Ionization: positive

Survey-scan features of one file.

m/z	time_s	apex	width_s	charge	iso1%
102.506	937	1.2e1	4	-	-
158.967	937	1.1e1	5	-	-
170.098	937	9.1e0	7	-	-
620.620	937	3.1e1	7	-	-
579.582	937	2.3e1	7	-	-
691.669	937	1.1e1	5	-	-
468.461	937	1.0e1	4	-	-
527.550	937	9.1e0	3	-	-
149.945	937	7.1e0	4	-	-
125.972	937	6.3e0	4	-	-
562.541	938	3.3e1	7	-	-
453.796	938	2.3e1	2	-	-
619.438	938	1.0e1	4	-	-
340.359	938	7.1e0	5	-	-
524.520	938	3.2e1	5	-	-
498.504	938	2.0e1	4	-	-
660.660	938	2.0e1	5	-	-
603.568	938	1.6e1	4	-	-
100.957	938	1.3e1	3	-	-
659.633	938	1.0e1	6	-	-
529.551	938	7.1e0	6	-	-
618.603	939	2.6e1	7	-	-
138.977	939	2.4e1	3	-	-
117.958	939	1.2e1	6	-	-
690.687	939	1.7e1	5	-	-
528.558	939	1.6e1	4	-	-
109.516	939	8.1e0	4	-	-
658.619	940	2.4e1	13	-	-
110.937	940	7.1e0	4	-	-
624.644	940	3.1e1	12	-	-
115.965	940	2.6e1	3	-	-
522.508	940	2.6e1	5	-	-
586.556	940	2.0e1	3	-	-
631.611	940	1.5e1	7	-	-
302.904	941	1.4e1	5	-	-
536.514	941	3.3e1	7	-	-
101.512	941	2.5e1	4	-	-
616.585	941	2.2e1	18	-	-
678.680	942	2.4e1	4	-	-
630.600	942	2.2e1	5	-	-
245.888	942	3.1e1	7	-	-
603.576	942	2.0e1	5	-	-
112.968	942	9.1e0	5	-	-
841.524	943	3.4e1	4	-	-
842.539	943	2.6e1	5	-	-
610.640	943	2.6e1	4	-	-
526.534	943	2.4e1	4	-	-
619.590	943	2.0e1	4	-	-
102.133	943	1.7e1	3	-	-
301.142	943	9.1e0	4	-	-
568.583	943	3.4e1	10	-	-
638.643	943	2.9e1	6	-	-
577.542	943	2.2e1	6	-	-
664.689	943	2.0e1	3	-	-
615.572	943	1.5e1	4	-	-
183.960	943	1.2e1	5	-	-
645.616	943	1.2e1	3	-	-
670.640	943	1.1e1	4	-	-
101.964	943	9.1e0	4	-	-
492.440	943	8.1e0	5	-	-
650.652	944	2.8e1	6	-	-
101.972	944	9.1e0	4	-	-
622.631	944	3.5e1	12	-	-
453.789	944	2.0e1	5	-	-
927.263	945	2.0e1	4	-	-
142.992	945	1.9e1	5	-	-
512.520	945	1.8e1	3	-	-
532.494	945	1.6e1	3	-	-
582.588	945	3.3e1	4	-	-
662.665	945	2.7e1	8	-	-
593.591	945	2.3e1	9	-	-
666.665	945	2.2e1	5	-	-
535.502	945	2.1e1	3	-	-
670.617	945	1.5e1	4	-	-
651.634	945	1.4e1	5	-	-
136.021	945	1.2e1	6	-	-
660.641	946	2.6e1	6	-	-
498.513	946	2.0e1	6	-	-
654.578	946	8.1e0	3	-	-
646.629	946	2.8e1	5	-	-
588.551	946	2.2e1	10	-	-
595.599	946	2.1e1	4	-	-
546.504	946	2.0e1	3	-	-
520.486	946	2.0e1	7	-	-
676.694	946	1.9e1	4	-	-
413.282	946	1.6e1	5	-	-
561.533	946	1.5e1	3	-	-
236.168	946	7.1e0	5	-	-
451.805	946	5.1e0	4	-	-
534.506	947	2.5e1	10	-	-
642.600	947	1.9e1	7	-	-
601.546	947	1.8e1	3	-	-
591.581	947	1.6e1	4	-	-
541.560	947	1.4e1	6	-	-
354.197	947	1.4e1	5	-	-
100.960	947	1.2e1	6	-	-
674.670	947	1.8e1	6	-	-
149.939	947	6.1e0	5	-	-
146.983	948	2.8e1	5	-	-
649.641	948	2.0e1	7	-	-
604.578	948	3.4e1	3	-	-
616.572	948	2.3e1	6	-	-
596.603	949	3.2e1	4	-	-
603.564	949	1.9e1	5	-	-
673.656	949	1.3e1	7	-	-
112.088	949	9.5e0	5	-	-
522.504	949	2.5e1	5	-	-
510.509	949	2.2e1	5	-	-
484.497	949	2.1e1	4	-	-
675.679	949	1.4e1	3	-	-
655.600	949	1.2e1	8	-	-
540.554	950	3.3e1	11	-	-
245.885	950	3.1e1	8	-	-
539.542	950	1.9e1	6	-	-
746.502	950	4.1e0	4	-	-
581.585	950	3.5e1	9	-	-
618.596	950	3.4e1	5	-	-
577.547	950	2.5e1	5	-	-
563.543	950	2.2e1	4	-	-
506.480	950	1.6e1	4	-	-
532.479	950	1.4e1	4	-	-
110.019	950	1.3e1	8	-	-
185.993	950	9.1e0	5	-	-
716.177	950	8.1e0	7	-	-
634.641	951	3.3e1	3	1	58
453.780	951	1.8e1	4	-	-
676.682	951	1.8e1	4	-	-
648.642	951	2.7e1	7	-	-
115.967	951	1.8e1	9	-	-
480.468	951	9.6e0	3	-	-
650.646	952	3.0e1	5	-	-
591.570	952	2.9e1	7	-	-
551.535	952	2.4e1	6	-	-
512.533	952	2.0e1	4	-	-
597.645	952	1.6e1	5	-	-
570.477	952	1.1e1	5	-	-
407.335	952	1.0e1	3	-	-
662.656	952	2.4e1	6	-	-
562.541	953	3.2e1	7	-	-
624.652	953	2.8e1	3	-	-
145.959	953	2.6e1	5	-	-
639.673	953	1.9e1	5	-	-
518.471	953	1.1e1	6	-	-
681.686	953	9.1e0	6	-	-
140.963	953	8.4e0	7	-	-
569.587	953	2.0e1	3	-	-
612.628	953	1.3e1	4	-	-
183.964	953	7.1e0	7	-	-
550.529	954	3.4e1	8	-	-
548.513	954	3.0e1	5	-	-
589.548	954	2.5e1	4	-	-
586.537	954	2.0e1	3	-	-
215.130	954	1.9e1	6	-	-
494.478	954	1.8e1	9	-	-
395.228	954	1.2e1	4	-	-
486.498	954	1.1e1	4	-	-
575.423	954	9.1e0	5	-	-
584.479	954	8.1e0	5	-	-
536.526	954	2.9e1	6	-	-
567.565	954	2.6e1	11	-	-
715.188	954	1.7e1	11	-	-
927.246	954	1.5e1	5	-	-
535.511	954	1.5e1	3	-	-
587.538	955	1.6e1	7	-	-
170.098	955	1.1e1	7	-	-
100.954	955	9.5e0	5	-	-
634.632	955	3.4e1	3	-	-
630.596	955	3.0e1	15	-	-
553.546	955	2.4e1	4	-	-
645.619	955	2.1e1	5	-	-
136.022	955	1.2e1	5	-	-
584.609	955	1.2e1	4	-	-
695.688	955	1.2e1	3	-	-
229.142	955	9.9e0	10	-	-
608.612	956	3.5e1	8	-	-
223.994	956	3.4e1	10	-	-
607.593	956	2.6e1	20	-	-
602.566	956	2.6e1	8	-	-
285.300	956	2.2e1	3	-	-
354.374	956	2.2e1	4	-	-
546.483	956	1.4e1	4	-	-
142.994	956	1.4e1	3	-	-
105.955	956	9.1e0	6	-	-
534.513	956	2.7e1	3	-	-
616.573	956	2.4e1	5	-	-
621.618	956	2.2e1	4	-	-
658.651	956	2.0e1	5	-	-
651.630	956	1.6e1	5	-	-
665.676	956	1.4e1	6	-	-
585.510	956	1.3e1	4	-	-
619.604	957	2.7e1	7	-	-
138.976	957	1.5e1	3	-	-
510.503	957	2.5e1	10	-	-
595.614	957	2.3e1	6	-	-
560.536	957	2.2e1	4	-	-
508.485	957	2.0e1	7	-	-
614.567	957	1.6e1	5	-	-
522.504	958	2.8e1	9	-	-
548.525	958	2.6e1	8	-	-
413.270	958	2.1e1	6	-	-
